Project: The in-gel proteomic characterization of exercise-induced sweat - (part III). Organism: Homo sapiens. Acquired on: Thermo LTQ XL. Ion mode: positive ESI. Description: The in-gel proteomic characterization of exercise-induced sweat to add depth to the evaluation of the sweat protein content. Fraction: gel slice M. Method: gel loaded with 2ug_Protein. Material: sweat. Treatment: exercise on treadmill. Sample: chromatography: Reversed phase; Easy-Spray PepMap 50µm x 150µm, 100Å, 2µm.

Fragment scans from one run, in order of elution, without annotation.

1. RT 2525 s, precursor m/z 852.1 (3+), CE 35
(735.8, 29) (779.2, 56) (785.4, 45) (828.6, 20) (910.0, 22) (990.4, 54) (1047.1, 82) (1047.8, 82) (1104.0, 100) (1177.5, 56)

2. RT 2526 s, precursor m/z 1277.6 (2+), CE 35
(829.6, 18) (1128.7, 100) (1129.7, 27) (1247.8, 26) (1426.7, 67) (1427.8, 25) (1470.0, 23) (1556.9, 54) (1557.9, 22) (1725.9, 24)

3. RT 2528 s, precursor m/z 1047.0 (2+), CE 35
(829.7, 22) (965.5, 65) (966.6, 20) (1128.7, 100) (1129.8, 30) (1264.7, 19) (1265.8, 49) (1266.8, 20) (1556.9, 29) (1558.0, 19)

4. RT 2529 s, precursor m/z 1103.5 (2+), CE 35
(829.6, 30) (1078.6, 100) (1079.7, 38) (1128.7, 68) (1129.7, 31) (1265.8, 60) (1266.9, 31) (1469.8, 34) (1556.8, 42) (1558.0, 31)

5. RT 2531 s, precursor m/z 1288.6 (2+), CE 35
(1102.6, 66) (1103.3, 73) (1150.7, 36) (1159.5, 70) (1215.6, 49) (1216.5, 100) (1225.0, 39) (1271.5, 54) (1448.8, 35) (1747.9, 46)

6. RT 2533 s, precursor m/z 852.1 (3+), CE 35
(735.5, 10) (779.3, 37) (785.4, 25) (910.3, 22) (990.1, 14) (990.7, 16) (1047.4, 100) (1103.9, 59) (1177.2, 19) (1177.9, 18)

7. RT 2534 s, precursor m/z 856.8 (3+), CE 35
(779.2, 69) (790.0, 82) (828.8, 47) (910.1, 39) (997.2, 56) (1054.2, 93) (1054.8, 100) (1110.7, 56) (1111.3, 89) (1184.9, 42)

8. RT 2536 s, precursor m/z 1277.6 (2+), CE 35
(1031.7, 25) (1128.7, 100) (1129.8, 31) (1247.8, 30) (1426.7, 74) (1427.8, 38) (1469.8, 26) (1556.9, 58) (1558.0, 26) (1725.8, 33)

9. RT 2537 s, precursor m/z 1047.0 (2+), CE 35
(965.6, 64) (966.6, 21) (1029.9, 34) (1128.7, 100) (1129.7, 34) (1265.8, 61) (1266.9, 29) (1556.9, 37) (1557.9, 22) (1720.9, 22)

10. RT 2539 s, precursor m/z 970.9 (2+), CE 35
(742.4, 34) (760.3, 25) (841.3, 21) (930.5, 32) (933.6, 22) (934.7, 32) (950.1, 22) (952.4, 100) (1163.6, 96) (1215.2, 23)

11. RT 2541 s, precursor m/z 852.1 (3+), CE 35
(735.5, 11) (779.1, 25) (779.7, 13) (785.4, 26) (910.3, 23) (990.3, 35) (1047.4, 100) (1103.9, 61) (1177.2, 16) (1177.8, 21)

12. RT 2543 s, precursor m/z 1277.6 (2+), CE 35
(829.7, 16) (1128.7, 100) (1129.7, 23) (1260.1, 15) (1426.7, 73) (1427.8, 30) (1469.9, 22) (1556.8, 40) (1557.9, 22) (1725.8, 17)

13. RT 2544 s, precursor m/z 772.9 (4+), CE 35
(338.2, 26) (742.5, 26) (871.6, 21) (894.6, 30) (912.0, 28) (918.2, 100) (1051.4, 23) (1060.3, 21) (1110.0, 24) (1202.9, 23)

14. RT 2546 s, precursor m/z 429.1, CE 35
(319.0, 6) (341.0, 100) (357.6, 3) (358.3, 4) (358.9, 6) (410.4, 6) (411.2, 9)

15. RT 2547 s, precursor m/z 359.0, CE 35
(267.9, 5) (269.0, 17) (270.0, 20) (271.1, 11) (312.8, 6) (318.0, 5) (327.1, 8) (340.6, 32) (341.2, 100) (358.8, 8)

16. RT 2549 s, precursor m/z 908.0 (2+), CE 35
(647.3, 6) (673.3, 7) (699.5, 7) (742.5, 13) (760.4, 30) (778.4, 14) (1037.6, 100) (1038.6, 39) (1150.7, 8) (1324.8, 11)

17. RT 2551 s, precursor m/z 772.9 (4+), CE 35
(338.3, 21) (734.2, 33) (742.5, 33) (871.5, 25) (894.3, 28) (912.2, 35) (918.1, 100) (966.3, 30) (1051.4, 34) (1109.7, 21)

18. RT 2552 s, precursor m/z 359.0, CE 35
(268.0, 5) (269.0, 17) (270.0, 18) (271.2, 6) (314.9, 4) (318.0, 5) (327.0, 13) (340.3, 14) (341.0, 100) (358.8, 14)

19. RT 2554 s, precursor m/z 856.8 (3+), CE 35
(735.6, 29) (779.1, 32) (790.5, 40) (828.8, 34) (910.3, 38) (997.5, 62) (1054.4, 99) (1055.2, 39) (1111.0, 100) (1184.5, 34)

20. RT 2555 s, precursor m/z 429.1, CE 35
(319.0, 5) (341.0, 100) (358.7, 10) (410.2, 3) (411.1, 8)

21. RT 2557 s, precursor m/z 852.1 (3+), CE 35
(779.0, 38) (785.4, 47) (828.8, 33) (910.3, 39) (990.4, 57) (1047.1, 100) (1047.8, 72) (1103.8, 72) (1104.4, 37) (1177.5, 60)

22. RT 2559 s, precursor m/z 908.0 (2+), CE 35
(647.4, 7) (673.2, 6) (699.5, 6) (742.4, 13) (760.4, 28) (778.4, 11) (1037.7, 100) (1038.8, 33) (1150.7, 9) (1324.8, 11)

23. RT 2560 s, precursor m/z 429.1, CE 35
(318.9, 5) (341.1, 100) (357.7, 3) (358.7, 9) (410.2, 3) (411.1, 9)

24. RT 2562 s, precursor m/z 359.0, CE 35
(268.2, 6) (269.1, 9) (270.0, 16) (271.0, 7) (288.1, 3) (313.2, 3) (318.1, 4) (327.0, 9) (340.9, 100) (358.9, 6)

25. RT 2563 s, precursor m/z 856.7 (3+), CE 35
(735.6, 21) (779.2, 33) (790.2, 27) (910.3, 29) (997.1, 27) (997.8, 29) (1054.4, 100) (1110.6, 24) (1111.3, 45) (1184.6, 35)

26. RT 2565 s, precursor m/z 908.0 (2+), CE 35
(647.3, 8) (699.4, 8) (742.4, 13) (760.4, 24) (761.5, 6) (778.3, 12) (1037.6, 100) (1038.6, 35) (1150.7, 6) (1324.9, 12)

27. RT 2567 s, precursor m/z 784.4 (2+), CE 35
(425.4, 31) (554.5, 31) (717.4, 65) (766.3, 33) (851.5, 39) (977.7, 30) (1064.7, 37) (1121.7, 100) (1143.5, 31) (1234.9, 33)

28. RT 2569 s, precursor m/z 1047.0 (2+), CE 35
(438.2, 17) (951.0, 20) (965.4, 62) (1028.2, 29) (1029.8, 25) (1128.8, 100) (1265.8, 55) (1469.6, 17) (1556.8, 34) (1947.0, 22)

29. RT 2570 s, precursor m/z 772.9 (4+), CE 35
(338.4, 48) (734.5, 55) (856.8, 35) (871.5, 43) (894.5, 45) (912.0, 62) (917.9, 100) (918.5, 60) (1051.4, 44) (1060.3, 38)

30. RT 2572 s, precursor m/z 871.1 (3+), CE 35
(742.6, 47) (852.6, 72) (853.5, 100) (859.7, 55) (1076.0, 71) (1120.3, 75) (1121.2, 61) (1132.3, 56) (1177.6, 44) (1205.8, 47)

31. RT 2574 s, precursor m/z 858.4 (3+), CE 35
(735.5, 15) (779.2, 37) (791.8, 14) (828.5, 12) (910.0, 14) (999.9, 46) (1056.9, 100) (1113.5, 67) (1186.6, 28) (1187.3, 32)

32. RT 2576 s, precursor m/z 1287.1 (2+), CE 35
(1128.7, 100) (1129.7, 36) (1247.8, 18) (1265.8, 62) (1266.8, 19) (1445.7, 82) (1446.8, 32) (1470.2, 20) (1556.8, 45) (1557.8, 49)

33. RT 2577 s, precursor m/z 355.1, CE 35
(267.0, 100) (284.9, 17) (336.3, 2) (337.1, 6) (339.1, 4)

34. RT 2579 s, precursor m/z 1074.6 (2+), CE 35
(944.4, 23) (954.6, 96) (955.8, 23) (989.1, 20) (1041.7, 100) (1176.4, 17) (1194.5, 37) (1204.9, 17) (1420.9, 57) (1422.0, 20)

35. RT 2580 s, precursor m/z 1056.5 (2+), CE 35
(829.6, 65) (984.6, 100) (1029.5, 42) (1038.2, 63) (1039.0, 49) (1128.6, 92) (1129.8, 94) (1195.8, 92) (1266.0, 42) (1267.0, 40)

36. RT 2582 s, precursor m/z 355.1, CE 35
(267.0, 100) (284.9, 16) (336.9, 5) (339.1, 4)

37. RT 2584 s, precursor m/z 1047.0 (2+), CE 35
(829.6, 24) (965.5, 100) (966.5, 19) (1029.8, 30) (1128.7, 88) (1129.8, 70) (1264.8, 24) (1265.8, 59) (1266.9, 21) (1556.9, 27)

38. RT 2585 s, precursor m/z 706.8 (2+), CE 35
(221.1, 26) (553.4, 41) (583.1, 44) (689.1, 32) (815.4, 54) (816.5, 30) (1001.5, 62) (1002.4, 28) (1164.6, 100) (1165.6, 47)

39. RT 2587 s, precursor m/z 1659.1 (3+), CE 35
(712.2, 46) (1084.6, 11) (1108.7, 63) (1131.5, 19) (1245.7, 51) (1326.9, 100) (1512.9, 38) (1613.9, 19) (1628.5, 32) (1640.7, 32)

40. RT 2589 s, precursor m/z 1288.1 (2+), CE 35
(1094.0, 36) (1102.8, 99) (1128.7, 32) (1150.7, 56) (1159.4, 96) (1206.9, 33) (1215.9, 100) (1271.3, 35) (1448.9, 45) (1747.8, 46)

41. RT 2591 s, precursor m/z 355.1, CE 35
(267.0, 100) (269.0, 3) (284.9, 18) (337.1, 4) (339.1, 5)

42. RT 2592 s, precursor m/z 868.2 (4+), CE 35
(624.4, 9) (642.4, 6) (813.6, 16) (818.0, 62) (929.6, 5) (938.0, 4) (943.3, 7) (943.9, 100) (981.4, 9) (1015.3, 8)

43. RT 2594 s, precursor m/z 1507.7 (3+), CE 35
(949.7, 100) (971.6, 56) (1049.6, 31) (1171.1, 36) (1241.5, 31) (1459.2, 58) (1482.1, 34) (1490.8, 51) (1692.5, 83) (1878.5, 55)

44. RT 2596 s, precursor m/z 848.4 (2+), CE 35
(395.3, 80) (494.5, 66) (609.5, 71) (770.8, 62) (776.5, 62) (830.4, 98) (831.2, 77) (922.6, 95) (1050.6, 79) (1163.8, 100)

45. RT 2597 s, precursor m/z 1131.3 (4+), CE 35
(984.5, 53) (1024.0, 41) (1099.4, 39) (1107.1, 46) (1108.0, 41) (1111.1, 37) (1112.0, 64) (1113.1, 100) (1114.1, 41) (1469.4, 39)

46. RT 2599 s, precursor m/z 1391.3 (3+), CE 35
(1268.9, 20) (1270.6, 10) (1294.5, 100) (1342.5, 16) (1343.1, 30) (1677.2, 39) (1685.6, 17) (1758.3, 52) (1903.9, 21) (1940.9, 16)

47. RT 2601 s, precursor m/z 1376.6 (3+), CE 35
(540.0, 28) (1082.9, 33) (1136.5, 37) (1305.4, 25) (1327.7, 100) (1328.4, 43) (1358.9, 38) (1359.7, 37) (1736.5, 36) (1882.5, 28)

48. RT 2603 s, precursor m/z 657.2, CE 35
(204.0, 29) (274.1, 14) (366.1, 81) (542.9, 10) (598.0, 11) (611.2, 12) (621.3, 19) (622.4, 12) (638.5, 30) (639.4, 100)

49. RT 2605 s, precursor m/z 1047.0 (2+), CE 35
(965.6, 42) (966.6, 23) (1029.5, 24) (1128.8, 100) (1129.8, 23) (1264.7, 16) (1265.8, 53) (1557.0, 25) (1557.9, 15) (1722.0, 15)

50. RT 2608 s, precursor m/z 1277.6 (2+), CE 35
(1031.8, 22) (1128.7, 100) (1129.8, 32) (1247.9, 32) (1426.7, 61) (1427.8, 44) (1470.0, 20) (1556.9, 59) (1557.8, 31) (1725.8, 25)

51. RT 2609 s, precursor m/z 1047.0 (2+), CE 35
(965.5, 60) (966.5, 29) (990.3, 30) (1028.7, 30) (1029.6, 50) (1128.6, 100) (1129.8, 30) (1265.9, 60) (1266.8, 28) (1470.0, 30)

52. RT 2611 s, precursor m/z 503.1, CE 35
(221.2, 10) (281.0, 100) (298.5, 9) (341.0, 13) (409.2, 5) (415.1, 26) (467.1, 5) (484.2, 8) (485.1, 24) (486.2, 5)

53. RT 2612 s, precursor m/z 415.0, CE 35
(327.0, 100) (344.7, 11) (396.3, 8) (397.1, 13) (399.2, 3)

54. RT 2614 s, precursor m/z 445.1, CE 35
(331.2, 4) (341.2, 29) (400.9, 4) (403.8, 5) (408.8, 8) (417.4, 15) (426.3, 5) (427.1, 39) (428.9, 100) (445.4, 4)

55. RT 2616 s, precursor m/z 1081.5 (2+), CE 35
(764.4, 6) (863.5, 27) (962.4, 46) (963.5, 10) (1200.7, 100) (1201.7, 24) (1299.8, 36) (1301.0, 6) (1398.8, 7) (1512.0, 6)

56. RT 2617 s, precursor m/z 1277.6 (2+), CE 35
(829.7, 15) (1128.7, 100) (1129.8, 23) (1247.6, 24) (1409.8, 16) (1426.6, 75) (1427.8, 33) (1469.8, 20) (1557.0, 46) (1725.8, 15)

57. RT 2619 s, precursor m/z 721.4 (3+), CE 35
(481.7, 11) (601.0, 100) (650.4, 38) (651.2, 20) (703.8, 11) (863.4, 46) (944.2, 10) (962.4, 47) (1009.0, 26) (1200.7, 15)

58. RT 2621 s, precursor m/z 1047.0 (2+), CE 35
(910.8, 15) (965.5, 52) (982.8, 15) (1029.6, 21) (1128.7, 100) (1129.7, 27) (1265.8, 29) (1266.7, 17) (1469.9, 19) (1557.0, 32)

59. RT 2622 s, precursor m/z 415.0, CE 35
(300.3, 2) (327.0, 100) (344.8, 13) (396.2, 7) (397.1, 11) (399.2, 4)

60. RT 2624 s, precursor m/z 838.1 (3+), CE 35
(542.5, 4) (757.0, 5) (820.1, 8) (972.5, 4) (986.5, 100) (987.6, 4) (1037.0, 58) (1086.5, 16) (1144.0, 95) (1144.9, 6)

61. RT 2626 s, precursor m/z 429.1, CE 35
(319.1, 4) (341.1, 100) (358.5, 13) (410.4, 4) (411.1, 7)

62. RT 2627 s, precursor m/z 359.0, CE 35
(268.2, 5) (269.0, 12) (270.1, 15) (271.0, 8) (312.7, 5) (327.0, 9) (340.9, 100) (342.0, 5) (343.1, 5) (358.9, 9)

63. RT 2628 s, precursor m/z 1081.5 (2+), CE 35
(764.3, 7) (863.5, 13) (962.5, 45) (963.5, 11) (1063.5, 6) (1200.8, 100) (1201.8, 28) (1299.9, 32) (1301.0, 8) (1512.0, 7)

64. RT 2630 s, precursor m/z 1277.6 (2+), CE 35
(1031.7, 16) (1128.7, 100) (1129.8, 31) (1247.8, 31) (1409.8, 17) (1426.7, 81) (1427.8, 27) (1469.8, 23) (1556.8, 38) (1726.2, 23)

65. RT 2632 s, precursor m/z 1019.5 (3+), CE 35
(621.3, 29) (807.6, 32) (908.5, 32) (1066.4, 30) (1125.9, 28) (1209.9, 45) (1218.9, 34) (1289.8, 49) (1298.8, 100) (1327.2, 47)

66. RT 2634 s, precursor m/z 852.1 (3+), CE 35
(779.3, 59) (785.5, 48) (828.6, 22) (990.0, 29) (990.7, 25) (1047.2, 88) (1047.8, 75) (1103.9, 100) (1177.2, 25) (1177.9, 31)

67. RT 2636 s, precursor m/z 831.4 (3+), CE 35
(759.2, 22) (774.9, 14) (813.1, 27) (890.1, 31) (963.8, 100) (999.0, 75) (999.7, 66) (1012.1, 13) (1056.0, 71) (1112.4, 52)

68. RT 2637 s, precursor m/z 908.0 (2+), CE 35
(699.4, 6) (742.3, 12) (760.4, 25) (761.5, 7) (778.4, 13) (1037.6, 100) (1038.7, 34) (1150.7, 6) (1324.8, 13) (1325.9, 6)

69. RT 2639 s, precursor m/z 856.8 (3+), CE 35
(735.5, 37) (779.0, 62) (790.1, 68) (910.2, 36) (997.4, 63) (1054.1, 75) (1054.7, 95) (1111.0, 100) (1184.4, 32) (1185.1, 29)

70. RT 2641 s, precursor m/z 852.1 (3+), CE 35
(779.1, 48) (785.4, 56) (828.8, 42) (910.3, 43) (990.4, 74) (1047.1, 100) (1047.8, 95) (1103.7, 69) (1104.4, 63) (1177.5, 69)

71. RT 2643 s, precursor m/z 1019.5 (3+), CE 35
(621.4, 62) (807.7, 50) (908.7, 49) (1116.9, 56) (1125.9, 50) (1209.9, 93) (1298.6, 100) (1299.3, 52) (1318.2, 49) (1327.2, 61)

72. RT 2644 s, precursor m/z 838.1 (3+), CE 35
(542.4, 5) (781.3, 8) (820.5, 5) (985.8, 8) (986.5, 100) (1036.7, 35) (1037.3, 29) (1086.3, 14) (1086.9, 5) (1144.0, 96)

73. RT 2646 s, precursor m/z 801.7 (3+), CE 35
(469.3, 22) (548.0, 14) (597.5, 10) (724.0, 15) (904.1, 18) (939.6, 17) (968.3, 47) (1041.6, 15) (1106.2, 9) (1115.3, 100)

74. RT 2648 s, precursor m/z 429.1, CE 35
(318.9, 5) (341.1, 100) (358.5, 12) (411.0, 9)

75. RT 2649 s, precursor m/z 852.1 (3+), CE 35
(779.3, 39) (785.4, 32) (828.8, 19) (910.3, 27) (990.4, 31) (1047.4, 100) (1103.6, 33) (1104.3, 34) (1177.2, 21) (1177.9, 21)

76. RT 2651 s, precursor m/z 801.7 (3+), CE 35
(469.3, 18) (547.9, 10) (597.5, 10) (724.1, 14) (904.1, 13) (939.6, 15) (968.2, 40) (1041.8, 21) (1106.2, 7) (1115.3, 100)

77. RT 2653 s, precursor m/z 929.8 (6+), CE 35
(758.5, 88) (882.3, 34) (907.0, 69) (960.8, 74) (1133.6, 44) (1138.3, 44) (1144.5, 40) (1161.6, 31) (1200.7, 44) (1205.3, 100)

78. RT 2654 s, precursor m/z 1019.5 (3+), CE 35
(621.3, 29) (807.5, 34) (908.5, 51) (979.6, 27) (1001.2, 32) (1125.7, 47) (1218.6, 28) (1289.6, 35) (1298.9, 100) (1327.4, 49)

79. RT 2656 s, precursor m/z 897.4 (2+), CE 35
(669.5, 23) (783.3, 16) (798.6, 100) (837.9, 13) (850.6, 14) (869.7, 21) (876.8, 18) (878.7, 65) (879.7, 26) (884.9, 14)

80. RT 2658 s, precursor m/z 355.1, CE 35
(267.1, 100) (285.0, 17) (337.0, 5) (339.1, 5)

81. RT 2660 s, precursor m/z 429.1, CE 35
(318.9, 6) (341.1, 100) (357.3, 3) (358.7, 10) (410.4, 6) (411.2, 8)

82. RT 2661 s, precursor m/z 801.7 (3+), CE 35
(469.4, 19) (547.9, 22) (724.3, 18) (784.1, 22) (895.2, 18) (904.2, 24) (939.6, 17) (968.1, 26) (968.9, 18) (1115.4, 100)

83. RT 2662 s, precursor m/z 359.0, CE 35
(265.0, 5) (269.0, 21) (270.0, 21) (271.1, 12) (288.2, 5) (315.1, 7) (327.0, 9) (340.4, 26) (341.2, 100) (359.1, 7)

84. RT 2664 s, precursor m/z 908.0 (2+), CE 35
(673.1, 6) (699.5, 8) (742.2, 9) (760.3, 23) (778.6, 11) (890.9, 8) (1037.7, 100) (1038.8, 32) (1150.8, 9) (1324.7, 9)

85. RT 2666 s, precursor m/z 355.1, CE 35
(267.0, 100) (285.0, 18) (337.0, 5) (339.2, 4)

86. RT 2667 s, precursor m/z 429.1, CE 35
(257.2, 2) (318.9, 5) (341.1, 100) (357.0, 7) (358.1, 5) (358.7, 9) (385.2, 2) (410.9, 11)

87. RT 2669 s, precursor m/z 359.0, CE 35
(268.1, 5) (269.0, 11) (270.0, 16) (271.1, 8) (314.3, 5) (315.1, 4) (327.0, 6) (341.0, 100) (342.0, 6) (358.9, 10)

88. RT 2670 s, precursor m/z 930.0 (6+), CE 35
(758.5, 82) (903.7, 55) (907.1, 53) (915.5, 75) (960.9, 67) (1110.8, 74) (1144.5, 59) (1201.0, 58) (1205.5, 100) (1297.0, 66)

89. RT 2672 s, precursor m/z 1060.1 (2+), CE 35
(838.6, 34) (855.4, 30) (952.0, 16) (1016.5, 11) (1041.2, 11) (1042.6, 16) (1044.8, 11) (1264.7, 100) (1265.8, 52) (1495.8, 13)

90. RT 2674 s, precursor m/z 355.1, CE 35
(267.0, 100) (285.0, 17) (336.4, 2) (337.1, 5) (339.0, 4)

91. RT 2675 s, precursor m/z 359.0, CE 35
(268.1, 6) (269.1, 13) (270.0, 20) (271.1, 6) (315.2, 5) (317.7, 6) (327.1, 7) (340.1, 8) (341.1, 100) (358.8, 8)

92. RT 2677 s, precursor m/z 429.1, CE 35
(319.0, 6) (341.0, 100) (357.3, 3) (358.6, 11) (410.2, 3) (411.0, 9)

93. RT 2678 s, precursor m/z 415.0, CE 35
(301.1, 3) (327.0, 100) (344.7, 11) (368.8, 2) (371.1, 3) (396.2, 5) (397.0, 16) (399.2, 4) (414.7, 2)

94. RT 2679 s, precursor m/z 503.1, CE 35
(221.2, 6) (281.1, 100) (298.8, 9) (341.1, 10) (415.1, 28) (444.1, 4) (457.1, 4) (466.8, 6) (484.4, 17) (485.1, 20)

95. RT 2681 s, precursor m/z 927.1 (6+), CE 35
(758.6, 43) (780.0, 51) (900.5, 40) (903.9, 69) (909.2, 39) (957.8, 39) (968.5, 56) (1157.8, 43) (1196.9, 60) (1201.3, 100)

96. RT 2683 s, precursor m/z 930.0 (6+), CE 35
(758.5, 58) (858.9, 31) (907.0, 34) (907.8, 29) (961.1, 44) (1139.0, 31) (1162.0, 34) (1183.6, 29) (1201.3, 33) (1205.5, 100)

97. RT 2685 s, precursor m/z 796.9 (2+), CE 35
(682.2, 36) (740.5, 24) (751.5, 100) (778.4, 38) (779.2, 31) (783.0, 57) (842.6, 42) (864.7, 27) (911.7, 30) (1024.7, 33)

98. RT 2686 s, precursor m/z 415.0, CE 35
(321.1, 2) (327.0, 100) (344.3, 2) (344.9, 9) (371.2, 2) (396.2, 6) (397.1, 12) (399.1, 5)

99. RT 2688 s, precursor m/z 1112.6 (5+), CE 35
(951.2, 42) (958.9, 77) (1053.2, 74) (1196.0, 72) (1202.1, 48) (1224.9, 96) (1253.6, 43) (1281.9, 100) (1343.8, 49) (1438.5, 48)

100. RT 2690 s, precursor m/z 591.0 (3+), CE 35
(287.1, 10) (543.2, 93) (572.2, 13) (573.3, 16) (579.3, 36) (604.2, 11) (660.7, 44) (734.2, 100) (814.0, 52) (814.7, 23)

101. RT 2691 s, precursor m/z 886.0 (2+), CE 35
(551.4, 45) (650.5, 100) (651.6, 54) (765.5, 95) (864.7, 57) (868.4, 85) (977.6, 75) (1078.8, 98) (1079.9, 46) (1206.8, 72)

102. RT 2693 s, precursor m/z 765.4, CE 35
(650.5, 100) (703.4, 9) (705.5, 8) (718.7, 8) (720.6, 8) (725.4, 7) (746.6, 12) (747.4, 34) (748.4, 31) (751.5, 10)

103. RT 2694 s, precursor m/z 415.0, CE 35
(327.1, 100) (344.8, 11) (396.2, 6) (397.1, 11) (398.9, 5)

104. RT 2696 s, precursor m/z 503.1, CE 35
(221.2, 7) (281.1, 100) (298.8, 10) (341.1, 14) (415.1, 26) (444.1, 3) (457.0, 4) (467.2, 4) (484.3, 8) (485.0, 24)

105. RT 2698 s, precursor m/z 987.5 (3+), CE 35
(606.4, 3) (624.4, 8) (642.4, 4) (914.5, 5) (920.4, 21) (1160.4, 100) (1217.0, 4) (1267.6, 3) (1312.5, 4)

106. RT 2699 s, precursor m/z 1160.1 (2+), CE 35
(742.5, 44) (871.6, 32) (899.5, 34) (998.6, 55) (1321.8, 100) (1322.8, 45) (1420.9, 60) (1421.9, 26) (1557.9, 81) (1559.0, 45)

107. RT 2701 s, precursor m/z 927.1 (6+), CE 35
(758.5, 48) (780.3, 57) (858.5, 77) (904.0, 72) (957.6, 45) (968.4, 61) (1129.5, 52) (1157.9, 76) (1196.8, 65) (1201.4, 100)

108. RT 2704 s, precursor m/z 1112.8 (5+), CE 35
(901.4, 59) (959.3, 100) (1053.4, 44) (1065.4, 50) (1094.2, 57) (1196.1, 77) (1225.1, 76) (1282.0, 69) (1322.8, 63) (1343.6, 56)

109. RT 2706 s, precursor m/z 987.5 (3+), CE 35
(606.4, 2) (624.3, 6) (642.3, 5) (914.4, 5) (920.4, 19) (1160.4, 100) (1217.0, 5) (1267.3, 2) (1312.4, 4)

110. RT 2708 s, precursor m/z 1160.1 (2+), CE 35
(742.6, 36) (871.6, 33) (899.5, 32) (998.6, 54) (1141.9, 26) (1321.8, 100) (1322.9, 53) (1420.8, 60) (1557.9, 95) (1558.9, 44)

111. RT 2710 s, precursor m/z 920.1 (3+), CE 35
(742.5, 15) (871.8, 19) (899.2, 11) (902.4, 27) (970.2, 10) (1160.2, 74) (1160.9, 100) (1267.5, 50) (1268.1, 14) (1321.7, 18)

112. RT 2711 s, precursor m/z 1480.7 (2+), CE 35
(742.4, 61) (871.6, 38) (1160.0, 66) (1160.9, 53) (1321.8, 37) (1380.0, 83) (1423.6, 100) (1557.8, 87) (1741.9, 56) (1743.1, 45)

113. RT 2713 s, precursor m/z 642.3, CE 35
(509.3, 4) (528.0, 5) (576.2, 5) (582.9, 14) (605.7, 5) (606.5, 9) (624.3, 100) (625.4, 5) (630.3, 4) (642.1, 3)

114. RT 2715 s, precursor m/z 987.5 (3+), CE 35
(624.4, 6) (642.4, 5) (914.5, 3) (920.4, 19) (1160.4, 100) (1217.1, 5) (1267.4, 4) (1312.5, 5)

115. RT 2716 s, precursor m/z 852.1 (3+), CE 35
(779.3, 31) (785.4, 29) (910.8, 11) (990.1, 19) (990.8, 18) (1047.4, 100) (1103.7, 33) (1104.3, 35) (1177.2, 18) (1177.9, 22)

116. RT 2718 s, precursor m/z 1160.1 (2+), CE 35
(899.4, 23) (998.5, 35) (1142.1, 28) (1142.8, 23) (1321.8, 100) (1322.9, 43) (1420.8, 50) (1421.9, 27) (1558.0, 58) (1559.0, 41)

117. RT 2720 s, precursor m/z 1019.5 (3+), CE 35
(621.5, 60) (807.5, 53) (815.8, 59) (908.6, 73) (979.4, 55) (1066.6, 46) (1126.0, 65) (1219.0, 100) (1298.9, 72) (1327.4, 62)

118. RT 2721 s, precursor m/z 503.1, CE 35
(221.2, 8) (265.1, 6) (281.1, 100) (298.6, 9) (341.0, 10) (389.1, 5) (415.1, 26) (444.1, 5) (484.3, 8) (485.1, 29)
